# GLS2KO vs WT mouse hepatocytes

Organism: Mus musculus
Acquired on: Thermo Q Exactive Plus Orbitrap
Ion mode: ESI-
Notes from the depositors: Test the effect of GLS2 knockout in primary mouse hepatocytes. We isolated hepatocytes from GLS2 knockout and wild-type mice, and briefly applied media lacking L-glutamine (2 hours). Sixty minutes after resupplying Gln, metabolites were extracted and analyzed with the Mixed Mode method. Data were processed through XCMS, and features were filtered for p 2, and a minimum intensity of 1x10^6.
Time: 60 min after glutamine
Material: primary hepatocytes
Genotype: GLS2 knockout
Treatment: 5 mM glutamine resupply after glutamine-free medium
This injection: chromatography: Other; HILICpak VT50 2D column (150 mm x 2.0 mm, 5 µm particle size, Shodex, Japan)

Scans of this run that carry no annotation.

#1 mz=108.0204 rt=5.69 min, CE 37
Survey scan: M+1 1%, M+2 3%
top, >50%: 62.9535

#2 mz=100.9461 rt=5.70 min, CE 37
low, <4%: 84.9509,57.0342,60.0051,81.9349
top, >50%: 100.9462

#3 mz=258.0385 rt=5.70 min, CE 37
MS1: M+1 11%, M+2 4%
mid, 4-15%: 155.0595,111.7950,118.4471,84.6656,61.5196,70.3290
top, >50%: 102.0561,174.0773

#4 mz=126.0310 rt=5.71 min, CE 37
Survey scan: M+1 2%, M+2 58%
high, 15-50%: 97.1766,66.5956,51.0561,81.7235
top, >50%: 126.0309,72.0739

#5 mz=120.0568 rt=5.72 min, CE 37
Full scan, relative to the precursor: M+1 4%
mid, 4-15%: 69.0194
top, >50%: 120.0570

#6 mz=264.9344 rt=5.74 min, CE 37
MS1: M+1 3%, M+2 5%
mid, 4-15%: 98.9489,245.8790,187.7791,126.9059
top, >50%: 112.9860

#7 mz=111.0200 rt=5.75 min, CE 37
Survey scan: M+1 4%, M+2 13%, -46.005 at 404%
high, 15-50%: 100.0977
top, >50%: 111.0198

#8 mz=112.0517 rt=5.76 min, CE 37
mid, 4-15%: 81.4180
top, >50%: 112.0518

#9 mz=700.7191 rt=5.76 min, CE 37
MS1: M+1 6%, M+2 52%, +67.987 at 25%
mid, 4-15%: 196.9473,126.9051,410.0183,600.0864,336.3652,505.1800,113.0394
high, 15-50%: 280.9088
top, >50%: 112.9855,128.9595

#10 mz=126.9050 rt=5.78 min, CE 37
top, >50%: 126.9051

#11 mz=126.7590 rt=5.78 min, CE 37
low, <4%: 127.0493
top, >50%: 126.9051

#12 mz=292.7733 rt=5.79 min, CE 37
high, 15-50%: 292.7736
top, >50%: 126.9052

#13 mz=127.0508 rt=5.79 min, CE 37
low, <4%: 127.0497
top, >50%: 126.9051

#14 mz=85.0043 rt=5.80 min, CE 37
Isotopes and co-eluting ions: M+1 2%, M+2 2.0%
mid, 4-15%: 70.4832,57.9933
top, >50%: 85.0044

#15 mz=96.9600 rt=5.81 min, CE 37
low, <4%: 90.2675,78.9593,85.2307,79.0991
top, >50%: 96.9602

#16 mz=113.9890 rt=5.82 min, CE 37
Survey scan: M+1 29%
top, >50%: 72.3331,91.7747,68.6927

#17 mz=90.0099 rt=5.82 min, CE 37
high, 15-50%: 75.9842,54.3389
top, >50%: 90.0097

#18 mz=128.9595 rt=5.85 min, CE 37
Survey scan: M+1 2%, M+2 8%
top, >50%: 67.0596,60.9708,51.3634

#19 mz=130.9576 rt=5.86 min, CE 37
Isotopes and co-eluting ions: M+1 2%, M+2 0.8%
high, 15-50%: 118.4429,94.4312,96.6888,75.4599,67.6227,51.7787,103.0963
top, >50%: 71.9951

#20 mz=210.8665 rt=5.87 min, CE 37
top, >50%: 126.9049

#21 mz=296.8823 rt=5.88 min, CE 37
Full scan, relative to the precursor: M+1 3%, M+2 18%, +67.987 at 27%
top, >50%: 128.9595

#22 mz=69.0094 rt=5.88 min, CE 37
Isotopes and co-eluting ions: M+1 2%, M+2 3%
low, <4%: 58.5059
top, >50%: 69.0094

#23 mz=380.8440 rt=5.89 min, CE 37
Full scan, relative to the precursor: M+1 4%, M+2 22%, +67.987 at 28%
top, >50%: 126.9052,128.9597

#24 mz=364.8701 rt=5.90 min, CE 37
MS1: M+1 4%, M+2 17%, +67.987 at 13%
mid, 4-15%: 128.9595
top, >50%: 112.9858

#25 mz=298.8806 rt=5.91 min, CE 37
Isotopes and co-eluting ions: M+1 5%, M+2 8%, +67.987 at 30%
mid, 4-15%: 126.9051,290.8704
high, 15-50%: 130.9577
top, >50%: 128.9598

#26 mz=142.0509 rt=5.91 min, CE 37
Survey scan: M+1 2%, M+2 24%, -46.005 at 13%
top, >50%: 142.0506,85.8924,77.8732

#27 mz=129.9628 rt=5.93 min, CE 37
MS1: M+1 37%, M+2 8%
high, 15-50%: 88.0405,53.0989,76.8340,100.7041,107.1698,52.7565,77.4053
top, >50%: 70.5544,70.5500

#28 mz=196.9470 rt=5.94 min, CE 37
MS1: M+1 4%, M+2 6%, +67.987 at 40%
mid, 4-15%: 97.3828,126.9059,193.9475,90.5807,69.6506,160.3528,126.3851,152.7553
high, 15-50%: 70.7528
top, >50%: 112.9857

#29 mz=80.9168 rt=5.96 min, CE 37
low, <4%: 65.9317,68.9734
top, >50%: 80.9168

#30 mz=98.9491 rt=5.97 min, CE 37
low, <4%: 82.9542
top, >50%: 98.9490

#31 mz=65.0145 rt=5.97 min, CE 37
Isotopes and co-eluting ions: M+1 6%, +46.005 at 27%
mid, 4-15%: 64.0067
top, >50%: 65.0145

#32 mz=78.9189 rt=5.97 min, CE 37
top, >50%: 78.9189

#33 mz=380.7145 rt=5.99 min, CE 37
mid, 4-15%: 380.7148
high, 15-50%: 128.9597
top, >50%: 126.9051

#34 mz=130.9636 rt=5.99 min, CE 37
top, >50%: 69.3393,87.7238,69.5364,56.2422,55.0788

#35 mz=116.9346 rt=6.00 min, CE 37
mid, 4-15%: 71.9402,65.0146,93.9580
high, 15-50%: 90.0098,73.0297
top, >50%: 116.9347

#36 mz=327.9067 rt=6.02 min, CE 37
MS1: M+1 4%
mid, 4-15%: 72.3516
top, >50%: 126.9051

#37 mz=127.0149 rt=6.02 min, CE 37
low, <4%: 127.0492
top, >50%: 126.9051

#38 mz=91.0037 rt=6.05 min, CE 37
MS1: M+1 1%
top, >50%: 72.5702,71.1437,62.7645,60.1279,67.9040

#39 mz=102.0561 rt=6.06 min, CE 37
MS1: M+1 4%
high, 15-50%: 72.2300,64.1291,53.9234
top, >50%: 102.0560

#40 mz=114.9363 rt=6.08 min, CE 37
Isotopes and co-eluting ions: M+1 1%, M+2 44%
low, <4%: 98.3749,72.7522
mid, 4-15%: 73.0408
top, >50%: 114.9363

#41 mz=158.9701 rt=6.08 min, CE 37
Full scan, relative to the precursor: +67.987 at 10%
mid, 4-15%: 73.0406
top, >50%: 75.0087

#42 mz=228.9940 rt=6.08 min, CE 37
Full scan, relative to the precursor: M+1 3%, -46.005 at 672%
top, >50%: 96.9182,152.1412,86.5146,64.1886,141.4677

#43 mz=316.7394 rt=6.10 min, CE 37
low, <4%: 112.1010,64.0207
high, 15-50%: 126.9054
top, >50%: 316.7396

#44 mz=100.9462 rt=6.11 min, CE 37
low, <4%: 72.9480
mid, 4-15%: 84.9511
top, >50%: 100.9460

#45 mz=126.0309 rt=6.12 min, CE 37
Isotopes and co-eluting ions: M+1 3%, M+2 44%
high, 15-50%: 126.0308,54.7332,71.5770
top, >50%: 71.5734

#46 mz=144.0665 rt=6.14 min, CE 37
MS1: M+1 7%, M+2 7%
high, 15-50%: 102.0560,117.0212,76.0540
top, >50%: 58.0295

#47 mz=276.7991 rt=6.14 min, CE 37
top, >50%: 276.7995,126.9049

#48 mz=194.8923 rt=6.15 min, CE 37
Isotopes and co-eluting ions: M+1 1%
top, >50%: 126.9051

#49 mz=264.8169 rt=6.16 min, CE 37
mid, 4-15%: 50.9239,124.8988
high, 15-50%: 112.9859
top, >50%: 98.9492,126.9052

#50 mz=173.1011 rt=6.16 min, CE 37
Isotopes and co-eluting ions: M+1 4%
high, 15-50%: 68.9315
top, >50%: 173.1021,86.0328,81.0041

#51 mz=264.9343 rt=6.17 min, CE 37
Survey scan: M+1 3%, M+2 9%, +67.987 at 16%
top, >50%: 98.9491,126.9050,112.9857

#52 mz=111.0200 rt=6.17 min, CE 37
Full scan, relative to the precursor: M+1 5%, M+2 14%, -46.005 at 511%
high, 15-50%: 54.3671
top, >50%: 111.0200,80.4149,57.8417

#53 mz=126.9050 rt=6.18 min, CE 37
top, >50%: 126.9051

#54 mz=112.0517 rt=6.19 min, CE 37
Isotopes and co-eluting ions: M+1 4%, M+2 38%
mid, 4-15%: 72.7332
top, >50%: 112.0517

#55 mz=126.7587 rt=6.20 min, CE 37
top, >50%: 126.9051

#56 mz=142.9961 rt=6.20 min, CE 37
mid, 4-15%: 52.8999
high, 15-50%: 56.9577,130.8388
top, >50%: 75.0087,116.0255

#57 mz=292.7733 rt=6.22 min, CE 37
high, 15-50%: 292.7732
top, >50%: 126.9050

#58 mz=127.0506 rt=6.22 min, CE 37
top, >50%: 126.9050

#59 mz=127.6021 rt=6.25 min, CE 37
top, >50%: 54.8319

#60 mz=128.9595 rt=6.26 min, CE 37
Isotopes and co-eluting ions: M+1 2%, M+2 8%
high, 15-50%: 63.4670
top, >50%: 72.6388,73.5743,52.3548,98.6011

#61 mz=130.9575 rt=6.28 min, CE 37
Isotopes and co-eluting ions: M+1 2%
top, >50%: 72.7700,69.6295,57.2953,92.5459,55.4634,69.0473

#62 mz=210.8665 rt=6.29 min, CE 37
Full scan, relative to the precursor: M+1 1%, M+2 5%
top, >50%: 126.9051

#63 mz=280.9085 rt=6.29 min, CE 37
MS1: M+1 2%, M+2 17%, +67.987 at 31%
mid, 4-15%: 100.7225,54.7034,58.5853,69.3618
top, >50%: 112.9857

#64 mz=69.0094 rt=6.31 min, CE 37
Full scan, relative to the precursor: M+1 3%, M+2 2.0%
low, <4%: 63.6553
top, >50%: 69.0094

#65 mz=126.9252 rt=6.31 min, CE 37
top, >50%: 126.9051

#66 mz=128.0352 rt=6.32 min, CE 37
high, 15-50%: 72.3685,110.3064,74.3935,82.5374,71.1938
top, >50%: 128.0354

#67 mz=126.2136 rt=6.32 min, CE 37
top, >50%: 126.2117,52.3932,111.0136,52.2357,65.4845,81.3921,117.4493,72.7281

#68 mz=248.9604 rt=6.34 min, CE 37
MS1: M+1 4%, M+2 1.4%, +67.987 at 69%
top, >50%: 112.9856

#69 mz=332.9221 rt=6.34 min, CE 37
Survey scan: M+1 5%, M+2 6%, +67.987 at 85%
mid, 4-15%: 180.9728
top, >50%: 112.9857

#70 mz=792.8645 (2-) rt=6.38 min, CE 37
mid, 4-15%: 452.9235
high, 15-50%: 316.9485,384.9363,180.9731
top, >50%: 112.9856,248.9606

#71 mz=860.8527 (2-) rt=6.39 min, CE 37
mid, 4-15%: 180.9732,452.9235,520.9107
high, 15-50%: 316.9484,384.9361
top, >50%: 112.9857,248.9606

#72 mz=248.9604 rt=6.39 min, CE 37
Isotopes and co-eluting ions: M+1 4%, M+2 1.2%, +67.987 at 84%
top, >50%: 113.9891,112.9857

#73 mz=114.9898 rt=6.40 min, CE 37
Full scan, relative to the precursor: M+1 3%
top, >50%: 86.9953,110.8997,69.9822

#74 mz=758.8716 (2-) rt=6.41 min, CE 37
mid, 4-15%: 180.9734,384.9373,452.9237
high, 15-50%: 248.9606,316.9485
top, >50%: 112.9856

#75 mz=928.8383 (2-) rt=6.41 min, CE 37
mid, 4-15%: 180.9733,452.9237,520.9092
high, 15-50%: 248.9607,316.9483,384.9362
top, >50%: 112.9858

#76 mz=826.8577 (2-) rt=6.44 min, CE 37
mid, 4-15%: 180.9732,384.9364,452.9240
high, 15-50%: 248.9609,316.9484
top, >50%: 112.9857

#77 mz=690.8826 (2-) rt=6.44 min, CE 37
mid, 4-15%: 180.9731,384.9361
high, 15-50%: 248.9605,316.9489
top, >50%: 112.9857

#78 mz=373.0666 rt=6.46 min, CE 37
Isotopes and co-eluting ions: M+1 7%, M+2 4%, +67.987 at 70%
high, 15-50%: 305.0795,79.9573
top, >50%: 237.0918

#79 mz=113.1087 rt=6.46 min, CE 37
top, >50%: 70.7746,70.7706,84.9906

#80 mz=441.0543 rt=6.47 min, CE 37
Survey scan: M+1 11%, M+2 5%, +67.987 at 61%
mid, 4-15%: 79.9573,112.9858
high, 15-50%: 305.0792
top, >50%: 237.0917

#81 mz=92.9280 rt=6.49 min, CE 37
low, <4%: 93.0205
top, >50%: 92.9281

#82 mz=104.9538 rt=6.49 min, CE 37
mid, 4-15%: 66.0529,102.8980
high, 15-50%: 104.9541
top, >50%: 76.9591

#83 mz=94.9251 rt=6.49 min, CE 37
top, >50%: 94.9251

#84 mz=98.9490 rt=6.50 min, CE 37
mid, 4-15%: 82.9541
top, >50%: 98.9491

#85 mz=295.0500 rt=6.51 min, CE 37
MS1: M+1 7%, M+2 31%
high, 15-50%: 295.0505,79.9573
top, >50%: 237.0916

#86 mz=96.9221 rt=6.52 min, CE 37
low, <4%: 71.4867,78.9591
top, >50%: 96.9221

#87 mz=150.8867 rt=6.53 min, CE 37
top, >50%: 92.9280

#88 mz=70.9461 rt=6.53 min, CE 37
mid, 4-15%: 59.1922
top, >50%: 70.9460

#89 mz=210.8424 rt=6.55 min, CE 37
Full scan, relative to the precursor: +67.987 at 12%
top, >50%: 92.9280,94.9251

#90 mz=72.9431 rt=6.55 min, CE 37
mid, 4-15%: 72.4908
high, 15-50%: 72.9931
top, >50%: 72.9431

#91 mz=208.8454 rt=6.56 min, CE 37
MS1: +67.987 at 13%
top, >50%: 92.9280

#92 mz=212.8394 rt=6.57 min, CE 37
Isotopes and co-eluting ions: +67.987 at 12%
high, 15-50%: 96.9221,92.9280
top, >50%: 94.9251

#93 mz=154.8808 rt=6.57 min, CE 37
high, 15-50%: 96.9221
top, >50%: 94.9251

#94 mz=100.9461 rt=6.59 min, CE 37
mid, 4-15%: 84.9512
top, >50%: 100.9460

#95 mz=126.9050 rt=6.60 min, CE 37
low, <4%: 70.9418
top, >50%: 126.9050

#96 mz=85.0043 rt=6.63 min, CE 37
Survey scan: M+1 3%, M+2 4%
low, <4%: 57.2342,66.4638
mid, 4-15%: 57.9932
top, >50%: 85.0044

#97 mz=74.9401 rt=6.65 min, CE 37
high, 15-50%: 74.9401
top, >50%: 72.9930,70.6294

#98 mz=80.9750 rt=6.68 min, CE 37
top, >50%: 70.6978

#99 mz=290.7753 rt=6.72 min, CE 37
mid, 4-15%: 94.9253,96.9223
high, 15-50%: 290.7758
top, >50%: 126.9052

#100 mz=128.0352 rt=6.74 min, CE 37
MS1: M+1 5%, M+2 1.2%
low, <4%: 54.4990,51.0189,69.1551,64.2672,50.1756
top, >50%: 128.0353

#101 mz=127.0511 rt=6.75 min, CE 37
top, >50%: 126.9050

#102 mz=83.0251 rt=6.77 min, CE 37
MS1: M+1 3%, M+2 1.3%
low, <4%: 71.4466,71.4501,76.3420
top, >50%: 83.0251

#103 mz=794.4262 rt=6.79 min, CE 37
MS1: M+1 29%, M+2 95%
mid, 4-15%: 328.7569,152.8835,150.8869,444.6754
high, 15-50%: 268.8009,270.7977,266.8041,326.7601
top, >50%: 92.9281,94.9252

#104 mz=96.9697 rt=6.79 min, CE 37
top, >50%: 70.9428,68.0354,51.9078

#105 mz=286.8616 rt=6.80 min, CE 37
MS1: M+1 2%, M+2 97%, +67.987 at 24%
mid, 4-15%: 102.9569,150.8869,94.9251
top, >50%: 92.9280

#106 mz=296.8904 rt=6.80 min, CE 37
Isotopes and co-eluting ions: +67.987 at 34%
mid, 4-15%: 237.0919
high, 15-50%: 102.9569
top, >50%: 92.9281

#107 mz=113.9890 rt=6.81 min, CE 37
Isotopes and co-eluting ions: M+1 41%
top, >50%: 72.5563,72.5528,79.5260,56.6505,60.5065

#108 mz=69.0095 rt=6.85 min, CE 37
low, <4%: 65.2123
mid, 4-15%: 60.3344
top, >50%: 69.0095

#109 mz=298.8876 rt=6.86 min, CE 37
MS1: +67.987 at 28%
mid, 4-15%: 126.9053
high, 15-50%: 104.9540,102.9569
top, >50%: 94.9252

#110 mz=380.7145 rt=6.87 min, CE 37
mid, 4-15%: 380.7149
top, >50%: 126.9050

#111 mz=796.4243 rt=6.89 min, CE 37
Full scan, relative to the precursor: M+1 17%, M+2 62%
mid, 4-15%: 96.9220,152.8834,150.8868,210.8425,326.7601,328.7599
high, 15-50%: 268.8008,270.7982
top, >50%: 92.9280,94.9251

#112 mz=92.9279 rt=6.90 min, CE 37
low, <4%: 71.7288,60.9338,90.9566
top, >50%: 92.9280

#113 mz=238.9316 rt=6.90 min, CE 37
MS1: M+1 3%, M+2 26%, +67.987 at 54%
mid, 4-15%: 112.9857
top, >50%: 102.9568

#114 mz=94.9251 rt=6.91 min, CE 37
low, <4%: 57.9935
top, >50%: 94.9251

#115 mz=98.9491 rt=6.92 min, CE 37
mid, 4-15%: 82.9542
top, >50%: 98.9490

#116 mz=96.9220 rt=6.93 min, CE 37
low, <4%: 71.7117,71.7080,50.0508
top, >50%: 96.9222

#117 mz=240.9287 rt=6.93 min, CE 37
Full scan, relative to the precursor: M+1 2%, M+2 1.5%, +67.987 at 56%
mid, 4-15%: 112.9856
top, >50%: 104.9539

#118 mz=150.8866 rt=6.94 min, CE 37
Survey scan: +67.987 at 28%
top, >50%: 92.9280
